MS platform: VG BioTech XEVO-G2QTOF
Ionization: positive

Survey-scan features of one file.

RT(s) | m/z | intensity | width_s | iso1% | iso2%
50 | 122.923 | 1.6e3 | 3 | - | -
50 | 124.923 | 2.3e2 | 3 | - | -
57 | 381.080 | 1.0e3 | 3 | - | -
58 | 383.077 | 1.2e2 | 3 | - | -
61 | 76.024 | 4.5e1 | 5 | - | -
64 | 162.022 | 1.0e2 | 4 | - | -
68 | 308.092 | 1.7e2 | 3 | - | -
68 | 179.048 | 1.5e2 | 6 | - | -
71 | 162.027 | 3.8e1 | 4 | - | -
75 | 308.090 | 8.6e1 | 2 | - | -
77 | 70.065 | 1.3e2 | 2 | - | -
83 | 309.086 | 5.4e1 | 4 | - | -
83 | 76.022 | 1.2e2 | 3 | - | -
83 | 162.014 | 2.1e2 | 2 | - | -
83 | 308.093 | 4.9e2 | 4 | - | -
83 | 162.022 | 3.2e2 | 5 | - | -
83 | 144.007 | 1.3e2 | 1 | - | -
84 | 84.044 | 1.0e2 | 2 | - | -
84 | 116.017 | 6.3e1 | 7 | - | -
84 | 179.048 | 5.4e2 | 4 | - | -
84 | 144.012 | 8.9e1 | 2 | - | -
84 | 233.062 | 1.2e2 | 4 | - | -
85 | 142.032 | 7.6e1 | 2 | - | -
90 | 84.043 | 2.3e1 | 6 | - | -
102 | 111.077 | 6.4e1 | 3 | - | -
102 | 143.126 | 1.2e2 | 1 | - | -
104 | 111.080 | 2.0e2 | 1 | - | -
104 | 143.132 | 7.0e1 | 1 | - | -
105 | 142.122 | 9.4e2 | 4 | - | -
112 | 86.096 | 5.6e2 | 2 | - | -
112 | 132.102 | 1.1e2 | 3 | - | -
120 | 135.044 | 4.1e1 | 5 | - | -
121 | 163.038 | 1.9e2 | 2 | - | -
136 | 131.047 | 6.6e1 | 3 | - | -
136 | 120.081 | 1.3e3 | 3 | 12 | -
136 | 103.055 | 1.9e2 | 3 | - | -
138 | 166.084 | 2.2e2 | 4 | - | -
149 | 273.057 | 1.2e2 | 2 | - | -
149 | 517.137 | 3.6e1 | 4 | - | -
150 | 163.037 | 1.5e2 | 3 | - | -
